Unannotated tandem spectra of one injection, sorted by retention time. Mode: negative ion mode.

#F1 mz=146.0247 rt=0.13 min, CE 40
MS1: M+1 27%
55.1440	0.147
60.8678	0.157
66.6008	0.146
69.2680	0.141
88.2768	0.149
107.0653	0.153
111.3189	0.134
131.8258	0.158
146.0249	1.000

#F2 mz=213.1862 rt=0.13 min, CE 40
52.9812	0.036
65.9985	0.043
81.8976	0.032
142.0141	0.036
197.9711	0.051
197.9920	1.000
198.9934	0.039
213.1860	0.547

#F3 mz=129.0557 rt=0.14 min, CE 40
57.9623	1.000
59.8810	0.804

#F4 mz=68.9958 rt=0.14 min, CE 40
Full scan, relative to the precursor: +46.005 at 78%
68.9958	1.000

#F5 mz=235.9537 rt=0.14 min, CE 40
61.9882	1.000
79.9573	0.137
221.1505	0.953
231.0930	0.120

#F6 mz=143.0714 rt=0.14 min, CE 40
55.4592	0.819
127.4846	1.000

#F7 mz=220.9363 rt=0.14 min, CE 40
93.0343	0.354
137.0243	0.294
146.8137	0.079
154.9477	0.142
206.1270	0.270
220.9363	1.000

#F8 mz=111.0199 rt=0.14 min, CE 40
78.0463	0.284
100.4758	0.253
111.0200	1.000

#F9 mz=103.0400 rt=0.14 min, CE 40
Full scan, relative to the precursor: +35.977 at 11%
69.4467	0.835
97.9475	0.891
99.0534	1.000

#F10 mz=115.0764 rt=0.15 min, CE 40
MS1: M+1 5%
70.5253	0.840
72.3191	0.828
74.4153	0.908
99.9256	1.000
111.0466	0.761

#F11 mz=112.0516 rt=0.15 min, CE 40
51.5185	0.168
112.0516	1.000

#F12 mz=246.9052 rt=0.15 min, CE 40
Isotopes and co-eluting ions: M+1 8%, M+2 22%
90.9767	0.055
101.0368	0.054
246.9057	1.000

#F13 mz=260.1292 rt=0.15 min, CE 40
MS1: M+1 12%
189.0336	0.123
215.9133	0.354
216.9134	0.138
241.9116	0.196
242.9076	0.155
260.1304	1.000

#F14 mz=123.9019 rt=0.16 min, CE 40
63.1085	0.156
66.1194	0.192
67.5098	0.139
70.7102	0.162
74.1431	0.154
95.8869	0.178
107.6635	0.153
123.9017	1.000

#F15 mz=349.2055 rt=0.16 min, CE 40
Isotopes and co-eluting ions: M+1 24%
79.9574	1.000
80.0967	0.102
161.0837	0.108
171.1009	0.107
202.2430	0.102
248.3120	0.106
248.9562	0.116
304.2591	0.203
349.2053	0.842

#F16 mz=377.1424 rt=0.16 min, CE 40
79.9572	0.301
111.9321	0.087
166.0544	1.000
232.8921	0.076
320.8166	0.078
349.7223	0.079

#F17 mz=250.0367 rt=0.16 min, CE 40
79.9569	0.093
137.0259	0.101
166.0544	1.000
175.1288	0.099
178.0509	0.346
179.0892	0.098
206.0480	0.111
218.1201	0.094
234.1137	0.159

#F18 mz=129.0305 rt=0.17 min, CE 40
82.5229	1.000
95.2457	0.869

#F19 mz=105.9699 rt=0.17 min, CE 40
55.6646	0.257
78.9589	1.000

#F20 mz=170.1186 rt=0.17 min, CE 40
96.9600	1.000
126.0915	0.137
126.1009	0.140
142.1237	0.102
170.1187	0.292

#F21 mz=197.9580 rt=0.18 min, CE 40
70.2056	0.155
74.1725	0.152
146.1553	0.137
167.7219	0.147
197.9580	1.000

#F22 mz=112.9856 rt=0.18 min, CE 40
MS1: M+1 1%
61.6377	0.034
68.9957	1.000
72.7583	0.032
85.1178	0.031

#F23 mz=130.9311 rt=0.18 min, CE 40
56.9834	0.286
57.3852	0.307
62.9398	0.298
72.7504	0.289
74.8562	0.306
84.5433	0.294
130.9307	1.000

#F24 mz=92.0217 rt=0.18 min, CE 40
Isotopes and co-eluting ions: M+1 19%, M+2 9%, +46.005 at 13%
54.5083	0.124
59.6063	0.124
62.2919	0.133
67.8186	0.137
74.9905	0.172
75.9902	1.000
75.9944	0.203

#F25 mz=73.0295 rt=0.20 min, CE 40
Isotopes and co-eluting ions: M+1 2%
56.8355	0.015
73.0295	1.000

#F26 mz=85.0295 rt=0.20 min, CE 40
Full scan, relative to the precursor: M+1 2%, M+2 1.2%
60.8610	0.116
65.0016	0.253
85.0295	1.000

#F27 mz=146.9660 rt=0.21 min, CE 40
57.3878	0.892
66.4753	0.835
82.2438	0.920
112.4646	0.887
117.2710	0.744
135.4122	0.804
143.3043	1.000

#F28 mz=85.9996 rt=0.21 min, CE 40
69.5169	0.035
85.9996	1.000

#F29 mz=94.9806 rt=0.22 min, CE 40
77.9696	1.000

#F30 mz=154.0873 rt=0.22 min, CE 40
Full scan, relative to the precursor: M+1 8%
66.0096	0.091
85.0043	0.597
101.0416	0.044
102.0310	0.055
110.0613	0.044
127.0261	1.000
154.0874	0.904

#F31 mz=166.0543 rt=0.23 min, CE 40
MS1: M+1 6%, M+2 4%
68.9957	1.000
79.9574	0.646
80.9566	0.070
80.9653	0.037
151.0066	0.034

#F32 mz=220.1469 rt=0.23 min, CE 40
50.8953	0.012
55.0443	0.010
67.0748	0.010
148.0534	0.071
170.9279	0.009
205.1234	0.263
220.1471	1.000

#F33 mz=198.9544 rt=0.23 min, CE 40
93.0344	0.194
180.9437	0.178
198.9545	1.000

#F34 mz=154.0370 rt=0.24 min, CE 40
66.0097	0.094
85.0043	0.599
102.0308	0.080
110.0610	0.044
127.0262	1.000
127.0766	0.048
133.9693	0.036
154.0373	0.248

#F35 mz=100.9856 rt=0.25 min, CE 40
56.9956	1.000
88.0284	0.544

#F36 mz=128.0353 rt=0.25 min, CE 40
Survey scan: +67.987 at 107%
72.4264	0.258
128.0350	1.000

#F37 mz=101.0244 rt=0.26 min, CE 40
56.9955	1.000
63.7811	0.615
84.0275	0.618

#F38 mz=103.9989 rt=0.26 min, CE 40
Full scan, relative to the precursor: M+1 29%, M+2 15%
52.9490	0.708
60.0088	1.000
76.5322	0.673

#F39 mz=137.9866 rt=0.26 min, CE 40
77.9653	0.086
80.0270	0.035
91.0189	0.035
95.9760	0.062
108.0216	1.000
111.9375	0.061
137.9865	0.107

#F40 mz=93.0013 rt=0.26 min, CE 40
65.0396	1.000
73.0114	0.173
74.9907	0.347
76.9874	0.264

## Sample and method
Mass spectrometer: Thermo Q Exactive HF-X Orbitrap
Preparation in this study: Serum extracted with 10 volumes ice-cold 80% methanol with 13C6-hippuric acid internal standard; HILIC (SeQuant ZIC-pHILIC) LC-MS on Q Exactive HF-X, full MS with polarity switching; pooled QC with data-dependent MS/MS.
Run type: pooled QC
Method: negative ion data-dependent MS/MS
Sample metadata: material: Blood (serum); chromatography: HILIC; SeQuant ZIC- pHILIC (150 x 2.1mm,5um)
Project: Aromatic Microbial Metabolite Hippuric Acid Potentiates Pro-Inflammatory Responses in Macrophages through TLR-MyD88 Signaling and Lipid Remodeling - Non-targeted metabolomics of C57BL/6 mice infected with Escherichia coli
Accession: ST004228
